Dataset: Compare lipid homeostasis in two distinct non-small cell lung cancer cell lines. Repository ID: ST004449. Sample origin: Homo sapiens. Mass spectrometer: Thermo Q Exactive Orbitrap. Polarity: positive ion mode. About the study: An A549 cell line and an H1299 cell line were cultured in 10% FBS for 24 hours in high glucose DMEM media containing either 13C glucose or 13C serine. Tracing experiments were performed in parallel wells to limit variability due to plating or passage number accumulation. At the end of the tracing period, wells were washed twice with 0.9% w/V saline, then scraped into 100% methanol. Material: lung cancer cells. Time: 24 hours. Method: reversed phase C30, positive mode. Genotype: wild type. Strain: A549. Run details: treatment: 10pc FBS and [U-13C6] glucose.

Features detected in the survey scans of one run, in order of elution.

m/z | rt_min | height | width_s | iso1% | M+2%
803.5891 | 18.35 | 5.5e5 | 3 | - | -
864.6346 | 18.35 | 4.9e5 | 10 | - | -
738.5437 | 18.37 | 1.2e6 | 8 | - | -
844.6434 | 18.37 | 2.7e5 | 11 | - | -
1572.1880 | 18.39 | 8.3e5 | 8 | - | -
718.6186 | 18.39 | 7.8e5 | 8 | - | -
741.5550 | 18.39 | 7.0e5 | 7 | - | -
1575.1995 | 18.40 | 1.3e6 | 8 | 90 | 67
608.5605 | 18.40 | 8.6e5 | 7 | - | -
593.5982 | 18.40 | 4.1e5 | 6 | - | -
618.5943 | 18.40 | 3.2e5 | 7 | - | -
827.6238 | 18.40 | 2.8e5 | 4 | - | -
866.6457 | 18.41 | 6.0e5 | 7 | - | -
759.5737 | 18.41 | 5.7e5 | 6 | - | -
862.6306 | 18.41 | 5.6e5 | 11 | - | -
396.4197 | 18.41 | 2.6e5 | 7 | - | -
1491.1564 | 18.41 | 2.2e5 | 5 | - | -
610.5666 | 18.43 | 4.0e5 | 5 | - | -
809.6782 | 18.43 | 3.9e5 | 12 | - | -
1596.1915 | 18.43 | 3.1e5 | 7 | 110 | -
757.5668 | 18.43 | 3.0e5 | 5 | - | -
1484.1393 | 18.43 | 2.5e5 | 4 | - | -
776.5623 | 18.44 | 9.6e5 | 7 | 77 | 38
1573.1895 | 18.44 | 8.7e5 | 10 | 85 | -
613.5659 | 18.44 | 7.0e5 | 7 | 42 | -
806.6670 | 18.44 | 5.6e5 | 13 | - | -
1570.1756 | 18.44 | 5.5e5 | 11 | 113 | -
692.5217 | 18.44 | 5.0e5 | 5 | - | -
609.5630 | 18.44 | 4.2e5 | 7 | - | -
580.5284 | 18.44 | 3.4e5 | 6 | - | -
756.5614 | 18.44 | 3.2e5 | 5 | - | -
658.6242 | 18.46 | 8.5e5 | 8 | 63 | -
577.5183 | 18.46 | 6.4e5 | 8 | 57 | -
1507.1403 | 18.46 | 6.1e5 | 7 | 96 | -
779.5706 | 18.46 | 5.7e5 | 5 | - | -
1599.2033 | 18.46 | 5.5e5 | 7 | 119 | 106
630.5929 | 18.46 | 2.3e5 | 12 | - | -
759.6044 | 18.47 | 1.1e6 | 7 | - | -
735.6000 | 18.47 | 1.0e6 | 9 | 43 | -
867.6486 | 18.47 | 8.4e5 | 11 | 35 | -
603.5343 | 18.47 | 8.0e5 | 10 | 39 | -
1580.2166 | 18.47 | 7.5e5 | 7 | 76 | 85
865.6411 | 18.47 | 7.1e5 | 12 | - | -
758.5696 | 18.47 | 5.6e5 | 11 | - | -
752.5815 | 18.47 | 5.0e5 | 4 | - | -
606.5451 | 18.47 | 4.9e5 | 8 | - | -
505.3029 | 18.47 | 4.1e5 | 7 | - | -
766.5359 | 18.47 | 3.9e5 | 8 | - | -
709.5840 | 18.47 | 3.8e5 | 7 | - | -
864.6388 | 18.47 | 3.7e5 | 7 | - | -
327.0778 | 18.47 | 2.4e5 | 41 | - | -
756.5921 | 18.48 | 1.0e6 | 7 | - | -
502.2926 | 18.48 | 7.4e5 | 6 | - | -
729.5506 | 18.48 | 6.4e5 | 9 | - | -
1504.1300 | 18.48 | 3.8e5 | 6 | 104 | 91
1510.1472 | 18.48 | 3.7e5 | 5 | - | -
848.6558 | 18.48 | 3.5e5 | 9 | - | -
850.6629 | 18.48 | 2.3e5 | 7 | - | -
672.5248 | 18.48 | 2.1e5 | 4 | - | -
755.5912 | 18.50 | 1.3e6 | 8 | - | -
753.5847 | 18.50 | 9.2e5 | 7 | 76 | -
719.6200 | 18.50 | 4.2e5 | 25 | - | -
757.5955 | 18.51 | 1.1e6 | 7 | 76 | -
893.6647 | 18.51 | 4.1e5 | 8 | 61 | -
734.5942 | 18.51 | 3.9e5 | 5 | - | -
1488.0971 | 18.51 | 2.4e5 | 5 | - | -
888.6484 | 18.51 | 2.3e5 | 7 | - | -
679.6703 | 18.51 | 2.2e5 | 8 | - | -
997.8909 | 18.53 | 7.8e5 | 7 | 56 | -
1515.1070 | 18.53 | 7.4e5 | 6 | 63 | -
688.5270 | 18.53 | 7.3e5 | 7 | 61 | -
1381.1925 | 18.53 | 6.4e5 | 9 | - | -
1512.0983 | 18.53 | 5.7e5 | 5 | 86 | 47
706.5735 | 18.53 | 5.1e5 | 11 | - | -
1558.1595 | 18.53 | 4.7e5 | 6 | - | -
695.6432 | 18.53 | 3.5e5 | 18 | - | -
891.6576 | 18.53 | 3.5e5 | 7 | 89 | -
714.5433 | 18.53 | 3.1e5 | 19 | - | -
1528.1263 | 18.55 | 5.2e5 | 5 | 109 | 72
401.3524 | 18.55 | 2.8e5 | 19 | - | -
630.5446 | 18.57 | 4.7e5 | 5 | - | -
1380.1901 | 18.57 | 4.2e5 | 7 | - | -
785.6109 | 18.58 | 9.8e5 | 8 | - | -
1517.1190 | 18.58 | 3.6e5 | 9 | - | -
1555.1548 | 18.58 | 3.3e5 | 6 | 69 | 110
265.2524 | 18.58 | 2.0e5 | 27 | - | -
797.5827 | 18.59 | 1.2e6 | 11 | 59 | -
1009.9681 | 18.59 | 3.2e5 | 34 | - | -
727.6717 | 18.59 | 2.4e5 | 6 | - | -
540.5351 | 18.59 | 2.3e5 | 6 | - | -
800.5915 | 18.61 | 6.0e5 | 9 | - | -
802.5967 | 18.61 | 5.8e5 | 9 | 66 | 66
772.7273 | 18.61 | 5.3e5 | 16 | 73 | -
807.6148 | 18.61 | 4.1e5 | 10 | - | -
805.6081 | 18.61 | 4.1e5 | 10 | - | -
684.6387 | 18.61 | 4.0e5 | 9 | - | -
759.6193 | 18.61 | 3.7e5 | 8 | - | -
757.6164 | 18.61 | 3.4e5 | 6 | - | -
980.6302 | 18.61 | 2.2e5 | 9 | - | -
767.5731 | 18.61 | 2.0e5 | 8 | - | -
515.4128 | 18.64 | 8.6e5 | 6 | 28 | -
700.6397 | 18.64 | 4.5e5 | 47 | - | -
1044.9551 | 18.64 | 4.4e5 | 22 | - | -
840.5736 | 18.64 | 2.6e5 | 19 | - | -
679.6703 | 18.64 | 2.0e5 | 12 | - | -
532.4393 | 18.65 | 8.7e5 | 7 | 27 | -
801.5956 | 18.65 | 5.3e5 | 11 | - | -
283.2629 | 18.65 | 3.8e5 | 15 | - | -
606.5520 | 18.65 | 3.3e5 | 8 | - | -
607.5655 | 18.65 | 3.2e5 | 9 | - | -
817.5720 | 18.65 | 2.3e5 | 20 | - | -
606.5098 | 18.65 | 2.3e5 | 7 | - | -
881.6597 | 18.65 | 2.3e5 | 8 | - | -
796.7118 | 18.65 | 2.1e5 | 32 | - | -
739.6422 | 18.65 | 2.1e5 | 6 | - | -
582.5931 | 18.66 | 1.2e6 | 7 | 41 | -
1008.9646 | 18.66 | 5.1e5 | 27 | - | -
824.6165 | 18.66 | 2.1e5 | 12 | - | -
809.6517 | 18.68 | 4.1e5 | 13 | - | -
815.5572 | 18.68 | 3.1e5 | 24 | - | -
806.6113 | 18.68 | 2.6e5 | 10 | - | -
656.6177 | 18.68 | 2.6e5 | 8 | - | -
818.6029 | 18.69 | 4.9e5 | 9 | 72 | -
696.6495 | 18.69 | 3.9e5 | 9 | - | -
665.4604 | 18.69 | 3.6e5 | 25 | - | -
711.6394 | 18.69 | 2.1e5 | 3 | - | -
1177.9044 | 18.71 | 2.2e5 | 20 | - | -
513.3042 | 18.71 | 2.1e5 | 20 | - | -
1016.9233 | 18.72 | 2.4e5 | 26 | - | -
991.9375 | 18.75 | 1.0e6 | 9 | 79 | 33
731.5605 | 18.75 | 4.3e5 | 3 | - | -
672.6124 | 18.75 | 1.9e5 | 12 | - | -
798.5413 | 18.77 | 3.5e5 | 8 | 59 | -
863.6349 | 18.77 | 2.7e5 | 5 | - | -
540.5351 | 18.77 | 2.2e5 | 5 | - | -
783.6311 | 18.78 | 1.2e6 | 12 | - | -
1382.2049 | 18.78 | 6.7e5 | 9 | 87 | -
828.6705 | 18.78 | 5.5e5 | 14 | - | -
756.6080 | 18.78 | 3.1e5 | 6 | - | -
761.6264 | 18.79 | 5.3e5 | 8 | 52 | 79
759.6200 | 18.79 | 4.6e5 | 8 | - | -
760.6218 | 18.79 | 4.0e5 | 6 | - | -
849.6649 | 18.79 | 3.5e5 | 8 | 70 | -
788.2526 | 18.79 | 3.0e5 | 4 | - | -
738.7449 | 18.79 | 2.5e5 | 46 | - | -
608.5248 | 18.79 | 2.1e5 | 13 | - | -
755.6044 | 18.79 | 2.1e5 | 3 | - | -
839.6315 | 18.81 | 1.3e6 | 10 | - | -
784.6346 | 18.81 | 1.1e6 | 12 | - | -
802.6257 | 18.81 | 1.0e6 | 14 | - | -
829.6740 | 18.81 | 6.7e5 | 8 | 48 | 50
820.6451 | 18.81 | 5.9e5 | 9 | - | -
762.5292 | 18.81 | 5.3e5 | 5 | - | -
791.6577 | 18.81 | 5.0e5 | 11 | 56 | 47
788.5447 | 18.81 | 3.5e5 | 27 | - | -
765.6410 | 18.81 | 3.0e5 | 8 | - | -
855.6870 | 18.81 | 2.2e5 | 7 | - | -
824.6568 | 18.82 | 9.3e5 | 9 | - | -
822.6477 | 18.82 | 8.8e5 | 9 | - | -
806.6391 | 18.82 | 6.2e5 | 13 | - | -
786.2529 | 18.82 | 4.4e5 | 5 | - | -
757.6149 | 18.82 | 4.0e5 | 8 | - | -
1362.2347 | 18.82 | 2.6e5 | 10 | 107 | -
673.5884 | 18.82 | 2.2e5 | 12 | - | -
822.5946 | 18.82 | 2.0e5 | 8 | - | -
1428.2674 | 18.82 | 1.9e5 | 9 | - | -
820.5833 | 18.82 | 1.9e5 | 4 | - | -
732.6224 | 18.84 | 5.3e5 | 10 | - | -
1025.8872 | 18.84 | 3.1e5 | 9 | - | -
816.5728 | 18.84 | 2.8e5 | 29 | - | -
1027.9195 | 18.85 | 5.3e5 | 19 | - | -
791.7346 | 18.85 | 2.5e5 | 37 | - | -
1070.9442 | 18.85 | 2.4e5 | 7 | 101 | -
796.5798 | 18.87 | 1.2e6 | 10 | - | -
807.6419 | 18.87 | 4.1e5 | 13 | - | -
759.6767 | 18.87 | 3.6e5 | 25 | - | -
847.6586 | 18.87 | 3.0e5 | 9 | - | -
646.6338 | 18.87 | 2.2e5 | 11 | - | -
897.6550 | 18.87 | 2.0e5 | 17 | - | -
773.5792 | 18.88 | 1.2e6 | 8 | - | -
1026.9207 | 18.88 | 4.6e5 | 15 | - | -
766.5719 | 18.88 | 3.9e5 | 9 | 52 | -
724.5259 | 18.91 | 9.2e5 | 8 | 46 | -
740.5573 | 18.91 | 3.4e5 | 10 | - | -
676.5280 | 18.91 | 2.6e5 | 4 | - | -
556.4424 | 18.91 | 1.9e5 | 5 | - | -
709.5654 | 18.92 | 9.2e5 | 7 | - | -
710.5700 | 18.92 | 7.1e5 | 8 | - | -
783.5919 | 18.92 | 7.0e5 | 11 | 36 | -
782.5880 | 18.92 | 4.7e5 | 11 | - | -
864.6453 | 18.92 | 4.2e5 | 21 | - | -
561.5234 | 18.92 | 3.8e5 | 8 | - | -
418.3315 | 18.92 | 2.5e5 | 29 | - | -
961.8911 | 18.92 | 2.4e5 | 14 | - | -
938.6192 | 18.92 | 2.2e5 | 7 | - | -
1404.0775 | 18.92 | 1.9e5 | 4 | 104 | -
712.5769 | 18.94 | 1.1e6 | 7 | - | -
981.8597 | 18.94 | 8.4e5 | 17 | - | -
820.6187 | 18.94 | 7.9e5 | 13 | - | -
828.6355 | 18.94 | 2.5e5 | 12 | - | -
750.5415 | 18.94 | 2.2e5 | 8 | - | -
824.6165 | 18.95 | 5.4e5 | 5 | - | -
679.4316 | 18.96 | 5.3e5 | 8 | 36 | -
1454.0957 | 18.96 | 3.8e5 | 4 | 85 | 74
734.5719 | 18.96 | 3.4e5 | 4 | - | -
1000.8728 | 18.96 | 1.9e5 | 18 | - | -
763.6707 | 18.98 | 1.1e6 | 30 | - | -
729.6181 | 18.98 | 1.1e6 | 11 | - | -
737.6469 | 18.98 | 8.4e5 | 9 | - | -
722.5906 | 18.98 | 7.4e5 | 19 | - | -
777.5544 | 18.98 | 7.2e5 | 9 | - | -
743.6694 | 18.98 | 5.7e5 | 9 | - | -
869.6647 | 18.98 | 5.1e5 | 9 | 49 | -
821.6231 | 18.98 | 4.4e5 | 8 | - | -
829.6395 | 18.98 | 4.2e5 | 9 | - | -
826.6301 | 18.98 | 4.0e5 | 9 | 62 | -
823.6330 | 18.98 | 3.0e5 | 8 | - | -
724.4890 | 18.98 | 2.9e5 | 9 | - | -
392.2913 | 18.98 | 2.5e5 | 3 | - | -
404.2355 | 18.98 | 2.1e5 | 22 | - | -
487.2926 | 18.98 | 2.1e5 | 3 | - | -
831.6482 | 18.98 | 2.1e5 | 7 | - | -
766.6724 | 18.98 | 2.1e5 | 7 | - | -
705.6607 | 18.98 | 1.9e5 | 29 | - | -
735.6400 | 18.99 | 1.3e6 | 12 | - | -
778.5742 | 18.99 | 1.2e6 | 11 | - | -
721.7183 | 18.99 | 7.3e5 | 7 | 53 | -
1507.1168 | 18.99 | 6.1e5 | 7 | 79 | 88
1504.1065 | 18.99 | 5.3e5 | 4 | 106 | 60
611.5398 | 18.99 | 4.0e5 | 8 | - | -
782.5672 | 18.99 | 4.0e5 | 5 | - | -
646.6303 | 18.99 | 3.0e5 | 7 | - | -
432.2743 | 18.99 | 2.9e5 | 32 | - | -
484.2828 | 18.99 | 2.8e5 | 5 | - | -
614.5503 | 18.99 | 2.5e5 | 4 | - | -
614.4838 | 18.99 | 2.4e5 | 36 | - | -
785.5779 | 18.99 | 1.9e5 | 8 | - | -
697.6450 | 19.01 | 1.1e6 | 118 | - | -
739.6533 | 19.01 | 8.0e5 | 9 | 53 | 82
725.6031 | 19.01 | 7.2e5 | 22 | - | -
1384.2208 | 19.01 | 6.8e5 | 8 | 113 | 69
672.5262 | 19.01 | 2.5e5 | 40 | - | -
879.6977 | 19.01 | 2.3e5 | 9 | 85 | -
769.6832 | 19.01 | 2.2e5 | 8 | - | -
754.6321 | 19.02 | 1.2e6 | 13 | - | -
738.6505 | 19.02 | 4.2e5 | 9 | - | -
1364.2528 | 19.02 | 3.5e5 | 8 | 90 | 63
871.6708 | 19.02 | 3.4e5 | 11 | 63 | 55
765.6700 | 19.02 | 3.3e5 | 14 | - | -
999.8706 | 19.02 | 3.3e5 | 31 | - | -
1429.2760 | 19.02 | 2.1e5 | 7 | - | -
940.6346 | 19.02 | 2.0e5 | 8 | - | -
736.6430 | 19.03 | 6.1e5 | 10 | - | -
868.6610 | 19.03 | 4.2e5 | 11 | - | -
768.5863 | 19.03 | 3.4e5 | 12 | - | -
849.6689 | 19.03 | 2.7e5 | 8 | 64 | 79
575.3198 | 19.03 | 2.2e5 | 29 | - | -
388.3782 | 19.03 | 2.2e5 | 34 | - | -
660.6026 | 19.03 | 2.0e5 | 23 | - | -
541.3356 | 19.05 | 4.8e5 | 27 | - | -
671.6086 | 19.05 | 3.8e5 | 19 | - | -
848.6620 | 19.05 | 2.5e5 | 10 | - | -
773.6947 | 19.05 | 2.0e5 | 17 | - | -
897.6893 | 19.06 | 3.8e5 | 7 | 42 | -
895.6831 | 19.06 | 3.1e5 | 9 | - | -
876.6838 | 19.06 | 3.1e5 | 32 | 89 | -
767.6757 | 19.06 | 3.0e5 | 15 | - | -
1258.5340 | 19.08 | 3.8e5 | 9 | 93 | -
733.5814 | 19.08 | 3.7e5 | 11 | - | -
788.5436 | 19.08 | 2.1e5 | 7 | - | -
396.4197 | 19.08 | 1.9e5 | 20 | - | -
466.2588 | 19.09 | 4.4e5 | 19 | - | -
893.6723 | 19.09 | 3.0e5 | 11 | 77 | -
389.0646 | 19.09 | 3.0e5 | 36 | - | -
809.6274 | 19.09 | 2.5e5 | 6 | - | -
807.6210 | 19.09 | 2.4e5 | 7 | - | -
892.6684 | 19.09 | 2.1e5 | 9 | - | -
726.7110 | 19.11 | 9.7e5 | 81 | - | -
809.6640 | 19.11 | 2.0e5 | 4 | - | -
740.7248 | 19.11 | 1.9e5 | 8 | - | -
715.6341 | 19.11 | 1.9e5 | 27 | - | -
632.6086 | 19.12 | 3.3e5 | 45 | 46 | -
769.5865 | 19.12 | 2.7e5 | 9 | - | -
750.5430 | 19.12 | 2.5e5 | 8 | - | -
500.3790 | 19.12 | 2.3e5 | 16 | - | -
526.3168 | 19.12 | 2.2e5 | 20 | - | -
722.5265 | 19.12 | 2.0e5 | 12 | - | -
822.6365 | 19.13 | 4.8e5 | 14 | 83 | -
825.6587 | 19.13 | 4.8e5 | 8 | - | -
371.0539 | 19.13 | 4.2e5 | 14 | - | -
551.5511 | 19.13 | 3.8e5 | 6 | - | -
890.6628 | 19.13 | 2.7e5 | 8 | - | -
629.5521 | 19.13 | 2.3e5 | 5 | - | -
368.3884 | 19.13 | 2.0e5 | 11 | - | -
707.6052 | 19.15 | 7.2e5 | 10 | 64 | -
1005.8573 | 19.15 | 7.1e5 | 5 | 67 | 25
725.3966 | 19.15 | 6.4e5 | 5 | 42 | -
694.4956 | 19.15 | 2.7e5 | 43 | - | -
779.5664 | 19.15 | 2.6e5 | 5 | - | -
634.6249 | 19.15 | 2.3e5 | 6 | - | -
782.6084 | 19.15 | 2.2e5 | 3 | - | -
815.7347 | 19.15 | 2.1e5 | 26 | - | -
739.5722 | 19.16 | 8.1e5 | 8 | - | -
759.6762 | 19.16 | 4.2e5 | 7 | - | -
725.6880 | 19.16 | 2.9e5 | 9 | - | -
739.7032 | 19.16 | 2.0e5 | 8 | - | -
609.5926 | 19.16 | 2.0e5 | 7 | - | -
578.6600 | 19.18 | 5.3e5 | 6 | 49 | -
660.6042 | 19.18 | 2.3e5 | 9 | - | -
587.5517 | 19.19 | 7.7e5 | 28 | - | -
1021.8319 | 19.19 | 2.3e5 | 7 | - | -
666.6867 | 19.21 | 1.1e6 | 9 | 39 | -
729.6710 | 19.21 | 1.0e6 | 42 | - | -
699.6599 | 19.21 | 3.1e5 | 8 | - | -
837.6158 | 19.21 | 2.9e5 | 6 | - | -
812.7048 | 19.21 | 2.8e5 | 23 | - | -
585.5358 | 19.21 | 2.7e5 | 23 | - | -
760.6443 | 19.22 | 8.8e5 | 6 | - | -
813.7050 | 19.22 | 5.1e5 | 9 | - | -
940.8522 | 19.22 | 3.5e5 | 9 | - | -
804.5901 | 19.22 | 3.2e5 | 7 | - | -
694.7184 | 19.22 | 2.8e5 | 4 | - | -
358.3099 | 19.22 | 2.3e5 | 6 | - | -
789.6926 | 19.23 | 1.3e6 | 9 | 57 | -
825.6691 | 19.23 | 7.9e5 | 12 | - | -
828.6796 | 19.23 | 5.8e5 | 16 | - | -
1563.2528 | 19.23 | 3.6e5 | 9 | - | -
1565.2592 | 19.23 | 3.5e5 | 7 | - | -
816.7151 | 19.23 | 3.1e5 | 8 | - | -
1556.2322 | 19.23 | 2.7e5 | 7 | - | -
698.6529 | 19.25 | 1.1e6 | 20 | - | -
720.5534 | 19.25 | 1.0e6 | 8 | 35 | -
810.5985 | 19.25 | 9.7e5 | 20 | 53 | -
823.6620 | 19.25 | 6.3e5 | 14 | - | -
735.6051 | 19.25 | 3.0e5 | 7 | - | -
732.5922 | 19.25 | 2.7e5 | 7 | - | -
1605.2492 | 19.25 | 2.7e5 | 7 | 114 | -
1558.2429 | 19.25 | 2.6e5 | 6 | - | -
781.5858 | 19.26 | 1.2e6 | 7 | 59 | -
829.6817 | 19.26 | 8.4e5 | 14 | - | -
1576.2219 | 19.26 | 4.9e5 | 5 | 95 | 64
733.5970 | 19.26 | 3.3e5 | 4 | - | -
826.5723 | 19.26 | 2.9e5 | 14 | - | -
582.5817 | 19.26 | 2.7e5 | 6 | - | -
1383.2076 | 19.26 | 2.6e5 | 16 | - | -
734.6041 | 19.26 | 2.6e5 | 13 | - | -
827.6769 | 19.28 | 8.5e5 | 14 | - | -
1579.2361 | 19.28 | 8.2e5 | 7 | 97 | 93
831.6891 | 19.28 | 5.4e5 | 14 | - | -
606.5531 | 19.28 | 5.2e5 | 9 | 50 | -
985.6552 | 19.28 | 4.0e5 | 11 | - | -
588.5548 | 19.28 | 3.9e5 | 37 | - | -
1564.2556 | 19.28 | 3.6e5 | 5 | - | -
769.5550 | 19.28 | 3.5e5 | 10 | - | -
1562.2547 | 19.28 | 3.0e5 | 7 | - | -
815.7107 | 19.28 | 2.9e5 | 9 | - | -
833.6958 | 19.28 | 2.8e5 | 11 | - | -
355.2881 | 19.28 | 2.0e5 | 14 | - | -
606.4678 | 19.28 | 2.0e5 | 7 | - | -
815.6809 | 19.29 | 1.1e6 | 10 | 52 | -
826.6739 | 19.29 | 6.7e5 | 17 | - | -
1537.1881 | 19.29 | 5.6e5 | 6 | 82 | 69
1495.1435 | 19.29 | 5.0e5 | 5 | 81 | 50
982.6455 | 19.29 | 4.5e5 | 12 | 65 | -
1492.1328 | 19.29 | 4.4e5 | 6 | - | -
1534.1772 | 19.29 | 3.6e5 | 6 | 135 | 85
1566.2621 | 19.29 | 3.6e5 | 4 | - | -
1559.2427 | 19.29 | 3.6e5 | 3 | 84 | -
298.2737 | 19.29 | 3.5e5 | 11 | - | -
1551.2247 | 19.29 | 3.4e5 | 8 | 83 | 96
1546.2137 | 19.29 | 3.2e5 | 4 | 87 | -
646.6321 | 19.29 | 3.1e5 | 11 | - | -
821.7017 | 19.29 | 3.1e5 | 7 | - | -
1549.2226 | 19.29 | 3.1e5 | 5 | - | -
1598.2980 | 19.29 | 2.8e5 | 4 | - | -
823.7080 | 19.29 | 2.6e5 | 15 | 72 | 90
610.5674 | 19.29 | 2.5e5 | 6 | - | -
987.6630 | 19.29 | 2.4e5 | 10 | - | -
480.3086 | 19.29 | 2.2e5 | 7 | - | -
608.5606 | 19.30 | 6.8e5 | 7 | 39 | -
784.5855 | 19.30 | 5.6e5 | 8 | 58 | -
819.6915 | 19.30 | 3.5e5 | 8 | - | -
705.6611 | 19.30 | 2.0e5 | 22 | - | -
1506.1676 | 19.30 | 2.0e5 | 4 | - | -
716.5593 | 19.32 | 1.1e6 | 8 | 47 | -
810.6905 | 19.32 | 9.9e5 | 9 | - | -
768.5519 | 19.32 | 7.4e5 | 8 | - | -
830.6850 | 19.32 | 4.3e5 | 14 | - | -
502.2926 | 19.32 | 3.0e5 | 8 | - | -
762.5277 | 19.32 | 2.4e5 | 9 | - | -
793.5715 | 19.33 | 6.7e5 | 26 | - | -
822.6019 | 19.33 | 5.5e5 | 9 | 52 | -
589.5662 | 19.33 | 3.3e5 | 22 | - | -
505.3028 | 19.33 | 2.9e5 | 6 | - | -
832.6925 | 19.35 | 2.8e5 | 14 | - | -
1177.9046 | 19.35 | 2.0e5 | 13 | - | -
800.7597 | 19.36 | 9.3e5 | 7 | 51 | -
755.7021 | 19.36 | 9.1e5 | 8 | 68 | 20
843.6559 | 19.36 | 8.2e5 | 16 | 54 | 74
732.5507 | 19.36 | 2.3e5 | 22 | - | -
